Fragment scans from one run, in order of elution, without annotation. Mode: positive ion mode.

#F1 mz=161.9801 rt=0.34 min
- VERY STRONG, >50%: 156.975
- MEDIUM, 5-20%: 157.976, 138.964, 100.024
- WEAK, <5%: 144.065, 133.034, 118.035, 116.071, 102.092, 98.060, 97.028, 85.029, 84.045

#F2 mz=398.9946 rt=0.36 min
- VERY STRONG, >50%: 240.997, 198.986
- STRONG, 20-50%: 301.014, 259.007
- MEDIUM, 5-20%: 216.996, 199.986, 180.975, 180.894
- WEAK, <5%: 277.018, 241.998, 148.952, 134.851, 128.882, 124.995, 109.851, 70.894

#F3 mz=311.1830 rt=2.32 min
- VERY STRONG, >50%: 311.184
- STRONG, 20-50%: 201.055
- MEDIUM, 5-20%: 293.137, 293.082, 258.238, 233.896, 217.051, 182.144, 161.040, 123.044, 51.900

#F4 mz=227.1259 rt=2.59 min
- VERY STRONG, >50%: 227.126
- STRONG, 20-50%: 199.087
- MEDIUM, 5-20%: 207.804, 114.841, 90.977
- WEAK, <5%: 93.884, 90.017

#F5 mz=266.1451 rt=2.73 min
- VERY STRONG, >50%: 266.145
- MEDIUM, 5-20%: 123.044, 81.867

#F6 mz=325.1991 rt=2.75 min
- VERY STRONG, >50%: 325.199
- MEDIUM, 5-20%: 305.299, 289.154, 201.069, 64.978, 63.090

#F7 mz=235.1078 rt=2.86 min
- VERY STRONG, >50%: 235.110, 217.098, 191.082
- MEDIUM, 5-20%: 229.075, 225.060, 217.118, 189.102, 189.055, 175.112, 147.092, 107.085, 91.055, 67.960

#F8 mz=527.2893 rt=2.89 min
- VERY STRONG, >50%: 527.290, 319.143, 301.132, 283.121
- STRONG, 20-50%: 509.281, 265.112
- MEDIUM, 5-20%: 491.272, 484.284, 320.144, 221.074
- WEAK, <5%: 98.064, 56.049, 51.955

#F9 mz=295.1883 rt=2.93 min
- VERY STRONG, >50%: 295.188, 253.086
- MEDIUM, 5-20%: 277.139, 277.084, 213.913, 121.028
- WEAK, <5%: 181.033

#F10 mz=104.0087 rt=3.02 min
- VERY STRONG, >50%: 97.008
- MEDIUM, 5-20%: 99.003, 78.997, 60.987
- WEAK, <5%: 84.960, 79.054, 58.066, 56.965

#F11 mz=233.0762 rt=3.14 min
- VERY STRONG, >50%: 233.077
- MEDIUM, 5-20%: 223.093, 215.065, 143.996, 116.935, 84.960, 81.070
- WEAK, <5%: 51.027, 50.959

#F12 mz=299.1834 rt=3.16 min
- VERY STRONG, >50%: 299.183, 253.086
- MEDIUM, 5-20%: 281.082, 254.088, 245.071, 235.077, 234.061, 225.091, 207.081, 185.066, 168.898, 161.060, 159.843, 123.044, 121.028, 91.889, 78.905
- WEAK, <5%: 61.962

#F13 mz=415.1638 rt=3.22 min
- VERY STRONG, >50%: 263.081, 245.070
- STRONG, 20-50%: 415.164, 227.059
- WEAK, <5%: 264.084, 246.073, 209.048

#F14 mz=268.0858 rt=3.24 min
- VERY STRONG, >50%: 245.070, 227.059
- STRONG, 20-50%: 263.080
- MEDIUM, 5-20%: 249.092, 221.096, 209.049, 189.044, 171.033, 107.049
- WEAK, <5%: 246.073, 222.100, 147.044, 145.065, 123.044, 121.029

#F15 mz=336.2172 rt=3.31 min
- VERY STRONG, >50%: 336.218
- STRONG, 20-50%: 227.082, 218.154
- MEDIUM, 5-20%: 325.104, 236.163, 184.076, 182.080, 164.071

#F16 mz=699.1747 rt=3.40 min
- VERY STRONG, >50%: 387.076, 369.065
- STRONG, 20-50%: 343.086, 325.076
- MEDIUM, 5-20%: 388.078, 370.067, 317.106, 249.044
- WEAK, <5%: 410.089, 401.731, 387.025, 369.018, 361.096, 344.088, 326.079, 299.097, 267.051, 189.107

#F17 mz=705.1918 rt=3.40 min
- VERY STRONG, >50%: 375.082
- MEDIUM, 5-20%: 643.717, 376.088, 331.092, 263.956, 236.970, 227.027
- WEAK, <5%: 165.007, 121.011

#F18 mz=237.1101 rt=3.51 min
- VERY STRONG, >50%: 237.110
- MEDIUM, 5-20%: 219.139, 194.043, 135.118, 123.042, 109.101, 107.086, 95.086, 95.049, 81.070, 67.055
- WEAK, <5%: 177.089, 120.146

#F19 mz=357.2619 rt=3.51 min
- VERY STRONG, >50%: 357.260
- MEDIUM, 5-20%: 209.079, 126.918, 123.042, 90.956

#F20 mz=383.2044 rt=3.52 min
- VERY STRONG, >50%: 383.210
- MEDIUM, 5-20%: 356.940, 229.076

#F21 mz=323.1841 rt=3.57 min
- VERY STRONG, >50%: 323.184
- MEDIUM, 5-20%: 320.110, 277.096, 259.085, 189.961, 107.086, 105.070

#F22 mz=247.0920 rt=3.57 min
- VERY STRONG, >50%: 247.092
- MEDIUM, 5-20%: 237.108, 207.034, 173.133, 159.117, 131.087, 105.070
- WEAK, <5%: 229.160, 201.163, 187.112, 171.117, 145.101, 124.087, 119.086

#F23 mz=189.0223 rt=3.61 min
- VERY STRONG, >50%: 56.965
- STRONG, 20-50%: 145.041
- MEDIUM, 5-20%: 189.022, 154.046
- WEAK, <5%: 184.004, 183.034, 171.117, 169.017, 161.133, 161.096, 146.030, 133.101, 121.065, 119.085, 107.025, 105.070

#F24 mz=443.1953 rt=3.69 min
- VERY STRONG, >50%: 277.096, 259.085
- STRONG, 20-50%: 443.195, 241.075
- MEDIUM, 5-20%: 302.196, 260.089, 118.086
- WEAK, <5%: 278.099, 223.064, 203.059, 185.048, 160.097

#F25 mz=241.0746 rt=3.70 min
- VERY STRONG, >50%: 241.074
- STRONG, 20-50%: 203.059, 185.049
- MEDIUM, 5-20%: 223.062, 211.065, 197.048, 56.965
- WEAK, <5%: 229.075, 221.070, 215.095, 215.058, 213.091, 199.076, 187.064, 167.039, 147.044, 119.048, 92.002

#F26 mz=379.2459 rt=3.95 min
- VERY STRONG, >50%: 379.247
- MEDIUM, 5-20%: 321.832, 126.166
- WEAK, <5%: 291.996, 276.239, 194.246

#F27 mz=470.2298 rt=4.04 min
- VERY STRONG, >50%: 345.145
- MEDIUM, 5-20%: 346.150, 289.154, 288.148, 204.006, 175.987, 64.946

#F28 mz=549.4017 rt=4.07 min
- VERY STRONG, >50%: 549.399
- MEDIUM, 5-20%: 507.383, 491.568
- WEAK, <5%: 197.128, 144.833

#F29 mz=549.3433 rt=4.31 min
- VERY STRONG, >50%: 300.183
- STRONG, 20-50%: 549.341, 299.176
- MEDIUM, 5-20%: 425.267, 424.259, 301.187
- WEAK, <5%: 426.271, 227.154

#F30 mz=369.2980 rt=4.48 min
- VERY STRONG, >50%: 369.299
- MEDIUM, 5-20%: 209.079, 107.086, 79.055
- WEAK, <5%: 75.064, 74.936, 65.918

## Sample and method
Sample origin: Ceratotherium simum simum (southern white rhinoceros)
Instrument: Q Exactive
This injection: extract: methanol-water (1:1); latitude and longitude as deposited: 32.88 N, 117.23 W; method: C18 reverse phase, positive ESI, Q Exactive; sex: female; setting: zoo; health: healthy; material: feces
Data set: SD Zoo - Rhino fecal samples 2019
Keywords: Rhino, fecal
